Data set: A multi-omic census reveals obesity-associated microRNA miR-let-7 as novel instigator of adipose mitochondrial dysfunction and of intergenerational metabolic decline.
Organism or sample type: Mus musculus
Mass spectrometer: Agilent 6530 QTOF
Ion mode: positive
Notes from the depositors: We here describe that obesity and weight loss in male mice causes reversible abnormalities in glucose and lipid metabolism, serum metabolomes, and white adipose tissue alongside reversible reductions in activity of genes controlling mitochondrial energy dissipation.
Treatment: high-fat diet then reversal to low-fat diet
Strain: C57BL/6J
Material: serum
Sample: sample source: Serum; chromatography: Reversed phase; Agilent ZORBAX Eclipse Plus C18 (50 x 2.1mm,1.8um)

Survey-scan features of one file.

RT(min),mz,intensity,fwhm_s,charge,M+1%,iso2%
6.05,178.121,8.4e2,10,-,-,-
6.05,441.296,2.1e3,11,1,35,-
6.06,81.521,7.9e2,2,-,-,-
6.07,274.146,1.5e3,2,-,-,-
6.07,302.140,1.5e3,2,-,-,-
6.07,118.084,1.4e3,3,-,-,-
6.07,251.128,9.8e2,2,-,-,-
6.07,625.239,1.7e3,5,-,-,-
6.07,121.140,1.5e3,7,-,-,-
6.07,332.205,8.4e2,12,-,-,-
6.08,272.253,2.0e3,2,-,-,-
6.08,663.195,1.6e3,4,1,29,-
6.08,293.135,1.2e3,3,-,-,-
6.08,245.115,7.3e2,2,-,-,-
6.08,378.240,3.3e3,2,1,25,-
6.08,263.129,2.8e3,1,-,-,-
6.09,288.181,7.6e2,5,-,-,-
6.09,130.158,7.5e2,19,-,-,-
6.10,691.248,3.3e3,3,1,37,11
6.10,279.098,2.1e3,3,-,-,-
6.10,301.080,1.4e3,2,-,-,-
6.10,337.163,7.1e2,7,-,-,-
6.10,140.068,2.5e3,22,-,-,-
6.10,300.289,1.3e3,3,-,-,-
6.11,270.316,2.4e3,3,-,-,-
6.11,109.101,2.3e3,2,-,-,-
6.11,342.374,2.0e3,5,-,-,-
6.11,669.263,1.6e3,4,1,45,-
6.11,664.309,1.2e3,4,-,-,-
6.11,156.042,7.6e2,8,-,-,-
6.12,669.269,1.3e3,3,1,55,-
6.12,389.268,1.1e3,2,-,-,-
6.12,708.337,7.9e2,4,1,52,-
6.12,713.291,9.5e2,3,1,47,-
6.12,137.094,8.4e2,2,-,-,-
6.13,735.273,8.2e2,4,-,-,-
6.13,195.175,3.0e3,2,-,-,-
6.13,177.163,1.6e3,1,-,-,-
6.13,341.362,1.2e3,7,-,-,-
6.13,121.170,8.9e2,6,-,-,-
6.13,818.586,7.9e2,2,-,-,-
6.14,391.281,1.1e3,3,-,-,-
6.14,259.132,9.5e2,3,-,-,-
6.14,239.158,8.4e2,3,-,-,-
6.15,366.242,8.6e2,2,-,-,-
6.15,251.167,8.3e2,2,-,-,-
6.15,198.185,7.3e2,2,-,-,-
6.15,262.173,7.0e2,1,-,-,-
6.16,130.157,9.1e2,6,-,-,-
6.16,145.079,7.7e2,4,-,-,-
6.17,101.076,2.1e3,19,-,-,-
6.17,219.137,1.1e3,2,-,-,-
6.17,442.297,8.9e2,8,-,-,-
6.17,235.166,7.6e2,3,-,-,-
6.17,342.371,3.3e3,2,-,-,-
6.17,288.177,6.9e2,4,-,-,-
6.18,182.977,1.1e3,4,-,-,-
6.19,106.086,1.0e3,3,-,-,-
6.19,277.150,7.1e2,1,-,-,-
6.19,145.987,8.0e2,3,-,-,-
6.20,255.160,3.9e3,2,-,-,-
6.20,299.122,8.3e2,2,-,-,-
6.20,272.187,1.6e3,2,-,-,-
6.20,357.279,1.6e3,3,-,-,-
6.20,167.106,1.5e3,2,-,-,-
6.21,214.089,9.3e2,1,-,-,-
6.21,100.157,8.5e2,13,-,-,-
6.21,147.075,7.2e2,5,-,-,-
6.22,242.174,1.4e3,2,-,-,-
6.23,409.226,1.6e3,6,-,-,-
6.23,121.173,8.3e2,5,-,-,-
6.23,276.160,1.9e3,4,-,-,-
6.23,409.221,1.2e3,5,-,-,-
6.23,178.123,8.1e2,3,-,-,-
6.24,457.273,9.7e2,5,-,-,-
6.24,304.295,8.5e2,2,-,-,-
6.25,157.123,1.7e3,1,-,-,-
6.25,139.112,1.1e3,2,-,-,-
6.25,223.988,9.2e2,6,-,-,-
6.25,158.962,6.9e2,15,-,-,-
6.25,261.149,3.1e3,3,-,-,-
6.26,244.135,3.9e3,2,-,-,-
6.26,479.227,2.3e3,7,-,-,-
6.26,241.180,1.1e3,1,-,-,-
6.26,182.981,1.1e3,8,-,-,-
6.26,487.172,1.1e3,4,-,-,-
6.27,145.985,8.2e2,5,-,-,-
6.27,89.508,7.9e2,4,-,-,-
6.28,197.150,7.3e2,2,-,-,-
6.28,495.201,1.2e3,2,-,-,-
6.28,294.172,8.9e2,4,-,-,-
6.29,330.338,1.5e3,2,-,-,-
6.29,195.175,1.5e3,2,-,-,-
6.29,421.318,7.3e2,7,-,-,-
6.30,442.305,1.4e3,9,-,-,-
6.30,156.041,9.7e2,13,-,-,-
6.30,351.211,7.7e2,3,-,-,-
6.31,943.992,1.3e3,38,-,-,-
6.31,558.419,7.9e2,5,-,-,-
6.32,279.158,2.0e3,7,-,-,-
6.32,241.181,1.8e3,2,-,-,-
6.32,294.174,8.2e2,4,-,-,-
6.32,205.147,8.4e2,2,-,-,-
6.32,223.988,7.7e2,3,-,-,-
6.34,271.188,4.1e3,2,-,-,-
6.34,249.206,2.8e3,2,-,-,-
6.34,309.133,2.7e3,3,-,-,-
6.34,147.981,7.6e2,6,-,-,-
6.34,182.973,7.3e2,2,-,-,-
6.35,304.179,9.9e2,4,-,-,-
6.35,342.373,2.9e3,2,-,-,-
6.35,343.375,1.3e3,1,-,-,-
6.35,223.990,9.4e2,10,-,-,-
6.36,172.170,1.3e3,2,-,-,-
6.36,351.210,7.3e2,5,-,-,-
6.37,191.070,1.3e3,2,-,-,-
6.37,122.092,1.1e3,4,-,-,-
6.37,136.051,1.0e3,19,-,-,-
6.37,100.156,1.0e3,11,-,-,-
6.37,402.236,1.9e3,2,-,-,-
6.37,345.229,1.6e3,2,-,-,-
6.37,264.266,9.1e2,2,-,-,-
6.38,367.210,2.2e3,2,-,-,-
6.38,263.130,1.9e3,4,-,-,-
6.39,431.204,1.3e3,2,-,-,-
6.39,439.210,2.1e3,5,1,30,-
6.39,418.281,9.9e2,4,-,-,-
6.39,89.507,9.1e2,5,-,-,-
6.39,323.183,7.4e2,2,-,-,-
6.40,402.358,2.2e3,2,1,32,-
6.41,222.183,1.6e3,2,-,-,-
6.41,311.188,3.7e3,1,-,-,-
6.42,137.133,1.8e3,2,-,-,-
6.42,487.169,1.6e3,5,1,27,-
6.42,332.333,3.9e3,2,-,-,-
6.42,227.199,1.6e3,3,-,-,-
6.42,333.332,1.2e3,2,-,-,-
6.42,178.120,9.7e2,3,-,-,-
6.42,526.394,8.8e2,2,-,-,-
6.43,473.131,2.6e3,2,-,-,-
6.43,493.238,1.0e3,7,1,46,-
6.44,452.200,1.4e3,3,-,-,-
6.44,158.152,7.7e2,5,-,-,-
6.44,127.148,7.3e2,5,-,-,-
6.44,605.221,7.3e2,2,-,-,-
6.45,443.300,7.5e2,5,-,-,-
6.45,438.343,1.0e3,2,1,32,-
6.45,243.140,1.0e3,2,-,-,-
6.45,482.369,9.9e2,3,-,-,-
6.46,199.168,1.6e3,2,-,-,-
6.46,333.205,8.7e2,2,-,-,-
6.46,490.287,7.2e2,2,-,-,-
6.46,425.149,3.2e3,2,1,28,-
6.46,468.310,1.9e3,4,-,-,-
6.46,279.096,1.1e3,2,-,-,-
6.46,71.086,8.2e2,4,-,-,-
6.47,217.121,4.2e3,2,1,19,-
6.47,269.176,9.5e2,4,-,-,-
6.47,156.041,7.3e2,8,-,-,-
6.47,255.193,8.1e2,3,-,-,-
6.48,122.054,2.9e3,65,-,-,-
6.48,121.168,9.1e2,3,-,-,-
6.48,158.156,7.4e2,6,-,-,-
6.48,100.156,1.1e3,5,-,-,-
6.48,860.602,6.8e2,11,-,-,-
6.49,114.067,1.6e3,66,-,-,-
6.49,243.135,9.3e2,4,-,-,-
6.50,382.271,2.4e3,3,1,27,-
6.50,335.215,8.8e2,10,-,-,-
6.50,158.151,9.6e2,2,-,-,-
6.50,362.333,8.3e2,2,-,-,-
6.52,494.324,1.1e3,3,-,-,-
6.52,337.234,1.2e3,3,1,37,-
6.53,340.357,1.2e3,6,-,-,-
6.53,136.049,9.6e2,3,-,-,-
6.53,183.136,8.4e2,3,-,-,-
6.53,406.199,8.1e2,4,-,-,-
6.53,518.322,1.2e3,3,1,52,-
6.54,337.227,1.2e3,3,-,-,-
6.54,512.333,1.0e3,2,-,-,-
6.54,523.233,9.0e2,4,-,-,-
6.55,616.465,7.1e2,5,-,-,-
6.55,267.158,1.1e3,2,-,-,-
6.55,147.982,1.0e3,3,-,-,-
6.55,335.214,9.6e2,2,-,-,-
6.55,457.156,9.2e2,3,-,-,-
6.55,393.242,8.5e2,3,-,-,-
6.56,360.340,2.6e3,5,1,26,37
6.56,508.271,9.8e2,5,-,-,-
6.56,305.173,2.6e3,3,1,22,-
6.57,471.175,1.5e3,3,-,-,-
6.57,195.172,1.4e3,2,-,-,-
6.57,123.116,7.1e2,3,-,-,-
6.57,507.254,9.1e2,2,-,-,-
6.57,559.229,8.6e2,2,-,-,-
6.58,122.095,1.1e3,4,-,-,-
6.58,100.157,1.0e3,2,-,-,-
6.59,351.207,9.1e2,3,-,-,-
6.60,293.174,1.3e3,6,-,-,-
6.60,360.355,1.2e3,1,-,-,-
